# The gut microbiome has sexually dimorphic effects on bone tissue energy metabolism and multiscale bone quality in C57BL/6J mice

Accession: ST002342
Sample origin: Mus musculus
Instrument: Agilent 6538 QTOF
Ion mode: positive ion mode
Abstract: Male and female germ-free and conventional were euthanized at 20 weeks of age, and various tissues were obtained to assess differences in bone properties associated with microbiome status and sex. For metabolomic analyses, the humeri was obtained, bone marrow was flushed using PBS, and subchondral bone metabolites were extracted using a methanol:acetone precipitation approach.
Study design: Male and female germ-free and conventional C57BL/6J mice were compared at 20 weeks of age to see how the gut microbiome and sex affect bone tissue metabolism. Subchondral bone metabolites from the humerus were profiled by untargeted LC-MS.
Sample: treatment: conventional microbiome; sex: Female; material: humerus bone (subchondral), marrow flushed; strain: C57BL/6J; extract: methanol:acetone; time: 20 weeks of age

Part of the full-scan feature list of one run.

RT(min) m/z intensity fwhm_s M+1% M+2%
22.67 124.287 2.3e3 10 - -
22.69 368.417 3.2e3 20 - -
22.69 709.819 2.7e3 25 - -
22.69 176.062 2.3e3 33 - -
22.71 404.912 5.3e3 23 - -
22.71 379.913 2.9e3 22 - -
22.73 641.825 2.9e3 16 - -
22.73 410.847 2.6e3 15 - -
22.73 651.855 2.4e3 26 - -
22.76 598.842 5.6e3 90 - -
22.76 146.978 2.4e3 15 - -
22.76 462.870 2.3e3 10 - -
22.76 786.826 1.9e3 11 - -
22.78 546.823 3.0e3 57 - -
22.80 540.887 7.2e3 8 - -
22.80 104.104 4.3e3 67 - -
22.80 422.875 4.2e3 125 - -
22.80 349.176 2.5e3 45 - -
22.80 734.812 2.3e3 12 - -
22.80 215.083 2.0e3 15 - -
22.82 284.907 3.8e3 71 - -
22.82 530.855 3.3e3 61 - -
22.82 693.843 2.5e3 27 - -
22.87 515.882 3.5e3 37 - -
22.87 625.854 3.2e3 25 - -
22.87 845.790 2.4e3 46 - -
22.89 818.770 3.1e3 64 - -
22.89 761.829 2.0e3 22 - -
22.92 802.797 3.1e3 87 - -
22.92 820.772 2.1e3 10 - -
22.94 175.030 3.1e3 45 - -
22.94 777.799 2.8e3 44 - -
22.96 295.147 3.1e3 82 - -
22.98 666.822 3.5e3 83 - -
23.01 410.847 3.0e3 29 - -
23.03 734.812 2.9e3 18 - -
23.03 354.886 2.9e3 14 - -
23.03 954.742 2.6e3 56 - -
23.03 462.862 2.3e3 18 - -
23.05 651.855 3.2e3 29 - -
23.05 354.892 3.0e3 63 - -
23.05 478.838 2.4e3 54 - -
23.05 1022.732 2.2e3 35 - -
23.07 886.759 3.2e3 52 - -
23.07 693.843 2.5e3 18 - -
23.07 124.210 2.3e3 10 - -
23.10 1142.731 2.1e3 8 - -
23.12 718.845 2.4e3 19 - -
23.12 1090.719 2.2e3 16 - -
23.14 614.810 3.4e3 42 - -
23.14 515.882 2.5e3 10 - -
23.16 750.783 3.3e3 67 - -
23.16 820.772 2.4e3 16 - -
23.19 991.792 2.3e3 25 - -
23.21 744.839 7.0e3 33 - -
23.26 558.852 4.2e3 113 - -
23.28 966.770 2.2e3 8 - -
23.30 666.831 3.5e3 26 - -
23.30 289.119 3.1e3 41 - -
23.30 298.965 3.0e3 14 - -
23.30 1142.724 2.1e3 5 - -
23.32 146.978 2.7e3 23 - -
23.35 682.794 3.2e3 63 - -
23.35 786.826 2.9e3 54 - -
23.37 583.873 3.2e3 82 - -
23.41 122.160 4.0e3 50 - -
23.41 138.150 2.1e3 8 - -
23.44 437.183 4.3e3 19 - -
23.44 870.784 3.5e3 99 - -
23.46 830.796 3.8e3 61 - -
23.46 134.016 2.7e3 11 - -
23.48 1142.732 2.6e3 29 - -
23.51 990.785 2.4e3 44 - -
23.53 694.824 4.4e3 106 - -
23.53 175.030 3.1e3 22 - -
23.53 1074.744 2.9e3 48 - -
23.55 162.996 4.0e3 27 - -
23.55 139.117 3.7e3 14 - -
23.55 447.894 3.6e3 12 - -
23.57 626.838 3.7e3 108 - -
23.57 898.785 3.1e3 90 - -
23.60 166.133 7.0e3 11 - -
23.60 964.773 6.7e3 93 - -
23.60 762.809 3.9e3 112 - -
23.60 854.815 3.5e3 89 - -
23.60 447.901 2.9e3 14 - -
23.62 948.803 4.1e3 89 - -
23.62 1016.790 3.6e3 91 - -
23.62 354.886 3.2e3 10 - -
23.62 1127.765 2.1e3 14 - -
23.64 880.818 4.8e3 74 - -
23.64 938.772 3.4e3 94 - -
23.64 1006.757 3.3e3 112 - -
23.64 133.956 2.9e3 20 - -
23.64 227.037 2.7e3 22 - -
23.64 940.806 2.5e3 15 - -
23.66 1314.735 4.1e3 57 - -
23.66 1152.766 2.9e3 30 - -
23.69 1032.761 5.9e3 86 - -
23.69 437.190 4.9e3 27 - -
23.69 1100.748 4.7e3 84 - -
23.69 703.855 3.7e3 35 - -
23.71 1178.759 6.5e3 68 - -
23.71 1246.748 5.7e3 60 - -
23.71 124.160 3.6e3 41 - -
23.71 1304.705 3.4e3 42 - -
23.71 1059.776 2.7e3 27 - -
23.71 1058.776 2.1e3 8 - -
23.73 135.102 4.2e3 18 - -
23.73 922.799 3.1e3 94 - -
23.73 1152.766 2.9e3 30 - -
23.73 872.820 2.5e3 16 - -
23.76 1168.734 4.7e3 83 - -
23.76 839.832 3.6e3 78 - -
23.76 431.913 3.1e3 41 - -
23.76 1450.709 2.4e3 12 - -
23.76 124.191 2.0e3 16 - -
23.78 1236.721 4.3e3 71 - -
23.78 447.894 3.3e3 14 - -
23.78 635.874 3.1e3 37 - -
23.80 139.117 4.1e3 71 - -
23.80 991.793 3.4e3 41 - -
23.80 1382.720 3.3e3 57 - -
23.80 907.817 3.0e3 59 - -
23.80 583.873 2.9e3 12 - -
23.82 990.787 2.6e3 14 - -
23.82 975.807 2.4e3 20 - -
23.85 1084.776 3.1e3 68 - -
23.85 567.882 2.9e3 63 - -
23.91 104.104 3.5e3 41 - -
23.94 162.992 4.3e3 11 - -
23.94 298.965 3.4e3 31 - -
23.94 490.861 2.9e3 34 - -
23.94 499.901 2.8e3 27 - -
23.94 282.271 2.4e3 11 - -
24.03 124.160 2.8e3 44 - -
24.10 703.865 2.6e3 12 - -
24.16 331.204 2.0e3 14 - -
24.21 106.955 2.8e3 18 - -
24.21 786.826 2.2e3 10 - -
24.21 718.835 2.1e3 25 - -
24.25 133.956 2.7e3 20 - -
24.25 854.809 2.2e3 38 - -
24.28 298.965 4.0e3 19 - -
24.28 431.913 2.7e3 23 - -
24.37 162.996 4.9e3 26 - -
24.37 870.773 2.2e3 11 - -
24.39 830.796 2.4e3 18 - -
24.41 744.839 4.6e3 14 - -
24.41 336.918 4.1e3 25 - -
24.44 162.992 5.0e3 10 - -
24.44 734.793 2.1e3 18 - -
24.44 802.788 2.0e3 8 - -
24.44 786.816 2.0e3 19 - -
24.46 635.874 2.6e3 25 - -
24.50 349.176 1.8e3 11 - -
24.53 104.012 1.8e3 8 - -
24.57 252.965 2.3e3 19 - -
24.62 431.913 2.1e3 15 - -
24.71 558.852 2.0e3 14 - -
24.73 694.824 2.1e3 14 - -
24.73 213.144 2.1e3 11 - -
24.73 312.033 2.0e3 27 - -
24.80 217.077 2.0e3 22 - -
24.82 215.139 1.8e3 7 - -
